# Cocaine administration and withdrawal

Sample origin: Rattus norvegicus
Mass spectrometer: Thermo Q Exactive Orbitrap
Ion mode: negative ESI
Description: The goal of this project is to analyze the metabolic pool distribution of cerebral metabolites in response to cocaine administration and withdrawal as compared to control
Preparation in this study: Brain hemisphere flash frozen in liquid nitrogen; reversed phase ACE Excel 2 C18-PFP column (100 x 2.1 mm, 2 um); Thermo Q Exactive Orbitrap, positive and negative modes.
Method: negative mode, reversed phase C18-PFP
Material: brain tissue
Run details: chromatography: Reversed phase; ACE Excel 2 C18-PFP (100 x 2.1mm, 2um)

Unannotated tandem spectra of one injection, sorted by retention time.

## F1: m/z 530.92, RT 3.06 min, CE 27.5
265.07 100

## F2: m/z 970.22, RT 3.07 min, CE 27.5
961.02 4
953.03 36
952.26 100
786.17 38
777.44 9
776.81 5
746.57 4
737.64 17
736.93 15
349.19 4

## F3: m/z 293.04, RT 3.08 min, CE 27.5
250.03 7
249.07 100

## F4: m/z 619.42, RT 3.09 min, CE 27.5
601.10 18
576.40 34
575.37 100
505.38 28
448.45 14
409.15 14
340.22 17
226.06 28
211.13 17
208.13 21

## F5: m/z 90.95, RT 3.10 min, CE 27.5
90.94 100
88.90 5
71.05 8
59.00 5

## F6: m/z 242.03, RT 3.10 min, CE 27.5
225.00 100

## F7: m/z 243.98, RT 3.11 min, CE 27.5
226.94 100
225.93 6

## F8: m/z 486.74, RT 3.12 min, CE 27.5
243.96 77
243.08 19
241.97 100
227.02 5
224.92 7

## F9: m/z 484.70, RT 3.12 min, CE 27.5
242.00 100
224.99 7

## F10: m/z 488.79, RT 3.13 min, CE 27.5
245.02 24
243.96 100
242.94 23
241.96 25
227.01 5

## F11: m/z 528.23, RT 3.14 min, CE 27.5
510.04 4
508.88 4
390.12 4
367.24 14
366.19 100
335.11 5
334.14 27

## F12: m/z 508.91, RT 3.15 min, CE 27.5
491.13 4
489.99 5
265.10 6
245.06 10
243.98 90
243.07 21
241.91 100
227.01 27
225.97 4
224.96 15

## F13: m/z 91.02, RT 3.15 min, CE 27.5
90.92 100
88.96 5
70.93 8
59.03 7

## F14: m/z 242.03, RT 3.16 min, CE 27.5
226.01 8
224.86 100

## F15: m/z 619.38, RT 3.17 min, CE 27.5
601.52 8
600.84 4
576.35 29
575.32 100
409.29 8
308.29 4
264.02 5
226.15 21
211.06 16
208.11 13

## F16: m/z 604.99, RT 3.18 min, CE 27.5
588.17 5
414.12 100
412.27 16

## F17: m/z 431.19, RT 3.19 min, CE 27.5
387.12 7
352.20 24
351.11 100
350.16 13
349.15 52
320.22 16
319.12 71
305.24 13
275.09 20
273.22 8

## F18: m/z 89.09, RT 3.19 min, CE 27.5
88.86 100
70.90 1

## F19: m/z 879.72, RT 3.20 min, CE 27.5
870.55 44
862.11 46
861.25 18
820.77 11
804.99 11
798.63 10
797.70 22
788.98 23
773.08 29
772.13 100

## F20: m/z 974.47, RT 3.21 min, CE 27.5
959.62 23
957.05 13
953.61 12
952.73 100
944.53 9
943.62 27
938.29 10
937.46 9
931.14 16
930.39 6

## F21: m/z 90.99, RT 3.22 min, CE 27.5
90.90 100
89.00 3
70.93 7
59.00 7

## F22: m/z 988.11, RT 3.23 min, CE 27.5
973.01 6
972.25 7
966.06 9
957.08 6
943.58 10
878.03 13
877.23 100
876.47 38
767.03 7
766.10 40

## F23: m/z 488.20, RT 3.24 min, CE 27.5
470.06 7
409.24 26
408.12 100
406.26 18
377.26 6
376.22 11

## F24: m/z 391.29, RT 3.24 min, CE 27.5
373.24 11
355.28 3
331.13 29
301.18 100
271.30 5
229.18 5

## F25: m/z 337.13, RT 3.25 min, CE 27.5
294.15 15
293.08 100

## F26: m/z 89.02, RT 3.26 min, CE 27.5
88.97 100
58.91 1

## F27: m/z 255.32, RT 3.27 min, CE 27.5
255.20 33
246.00 8
237.11 50
225.10 25
222.09 21
212.08 11
211.14 100
193.12 19
180.02 9
74.03 11

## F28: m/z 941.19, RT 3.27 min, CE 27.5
924.40 5
923.42 7
920.29 4
918.28 5
908.68 4
898.54 29
897.55 100
879.84 4

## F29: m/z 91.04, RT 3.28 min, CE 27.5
91.02 100
88.92 4
71.01 11
58.96 5

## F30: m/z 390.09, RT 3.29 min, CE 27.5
373.13 13
372.07 100
371.08 7
346.21 18
345.51 10
330.20 10
304.27 8
303.27 34
249.05 8
243.17 6

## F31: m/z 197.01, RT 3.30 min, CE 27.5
180.91 21
164.99 35
154.00 6
152.97 12
124.97 100

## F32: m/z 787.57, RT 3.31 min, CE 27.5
776.24 26
775.33 100
770.44 6
769.45 16
743.80 18
742.91 70
737.42 5

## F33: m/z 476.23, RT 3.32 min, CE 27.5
282.02 11
281.03 100
194.11 4

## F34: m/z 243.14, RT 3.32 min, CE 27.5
226.98 9
226.24 12
225.09 100
200.98 7
200.06 56
199.12 39
197.96 4
182.94 21
181.18 27
74.00 4

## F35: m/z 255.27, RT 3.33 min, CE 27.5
255.20 32
239.89 18
238.09 23
236.98 32
236.10 20
222.94 12
212.17 15
210.96 100
210.23 13
121.01 11

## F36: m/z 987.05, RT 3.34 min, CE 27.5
978.19 10
977.24 12
969.69 70
968.86 100
967.78 7
941.43 8
905.61 16
896.20 7
875.52 12
865.18 12

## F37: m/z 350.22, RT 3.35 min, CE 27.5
263.06 100
245.06 21
211.15 10

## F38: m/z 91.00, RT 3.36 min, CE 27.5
91.00 100
88.91 3
70.98 9
58.89 7

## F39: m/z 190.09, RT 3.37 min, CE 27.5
190.01 47
174.97 14
148.02 7
146.99 100
146.15 5

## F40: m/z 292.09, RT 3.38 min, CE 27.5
274.03 65
248.06 5
247.20 4
230.04 17
204.98 100
187.06 8
177.99 35
160.97 5
90.88 6

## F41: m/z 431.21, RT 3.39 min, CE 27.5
352.24 14
351.18 72
350.31 24
349.12 100
320.09 15
319.13 57
305.08 40
275.19 17
273.11 22
241.04 9

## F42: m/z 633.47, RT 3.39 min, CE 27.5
624.20 6
615.81 6
590.49 40
589.40 100
556.95 6
423.37 16
379.47 6
226.12 22
211.14 16
208.06 18

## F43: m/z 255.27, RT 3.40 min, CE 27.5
255.38 6
238.12 19
237.15 95
212.17 5
211.04 5
209.91 6
194.15 11
193.05 100
168.11 4
153.98 17

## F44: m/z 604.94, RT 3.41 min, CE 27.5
587.91 4
442.17 3
414.15 100
412.21 18

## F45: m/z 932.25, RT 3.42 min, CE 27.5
922.73 8
915.23 31
914.27 100
909.71 6
900.72 3
860.06 4
850.76 4
821.51 10
820.62 27
739.30 6

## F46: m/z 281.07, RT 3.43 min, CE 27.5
263.18 100

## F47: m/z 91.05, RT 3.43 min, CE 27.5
91.08 100
88.78 2
70.97 6
59.00 5

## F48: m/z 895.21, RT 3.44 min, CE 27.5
880.62 64
879.92 81
871.95 22
871.09 100
866.07 21
865.17 88
856.45 18
855.83 16
850.45 13
849.85 19

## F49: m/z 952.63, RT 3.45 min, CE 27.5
938.10 12
937.14 100
934.71 10
929.10 30
928.13 94
923.17 28
922.23 79
913.19 27
907.59 15
906.89 11

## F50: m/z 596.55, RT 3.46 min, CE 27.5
586.37 38
580.67 33
576.57 100
570.62 10
567.10 4
566.47 14

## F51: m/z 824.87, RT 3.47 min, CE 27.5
811.52 23
808.17 5
769.55 31
765.93 8
765.08 100
761.27 7
760.52 30
726.19 9
716.97 22
708.11 5

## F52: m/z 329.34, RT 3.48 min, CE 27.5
312.24 8
311.13 34
285.14 4
272.26 17
271.12 100
267.18 3
253.09 7

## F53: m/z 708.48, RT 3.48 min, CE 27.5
694.06 49
693.32 100
690.36 9
685.36 3
684.43 54
679.14 18
678.38 25
669.70 10
663.57 11
608.28 6

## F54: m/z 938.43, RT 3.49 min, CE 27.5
923.98 46
923.36 71
915.40 24
914.67 45
909.50 27
908.70 100
906.54 36
905.69 33
899.71 23
893.22 18

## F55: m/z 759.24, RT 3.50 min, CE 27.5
749.14 10
748.19 67
744.36 34
743.61 100
739.29 56
705.15 15
704.12 24
700.56 24
697.59 11
650.97 13

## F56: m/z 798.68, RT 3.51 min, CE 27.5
783.20 22
779.48 10
776.01 10
775.30 12
766.42 21
765.23 100
743.35 23
738.89 26
710.07 13
680.06 16

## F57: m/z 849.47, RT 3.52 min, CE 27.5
816.07 100
815.39 5
811.53 7
794.20 23
789.88 8
775.54 6
760.75 15
708.45 4

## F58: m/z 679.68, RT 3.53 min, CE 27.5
652.68 100
649.19 18
635.15 5
608.96 6
516.92 13
472.07 3
462.28 3

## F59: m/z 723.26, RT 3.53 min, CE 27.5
712.11 7
707.78 100
703.84 4
703.22 8
696.68 7
689.17 3

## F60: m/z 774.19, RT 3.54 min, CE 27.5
762.90 6
760.73 4
759.75 3
758.68 100
758.02 6
754.31 25
726.08 4
717.00 3
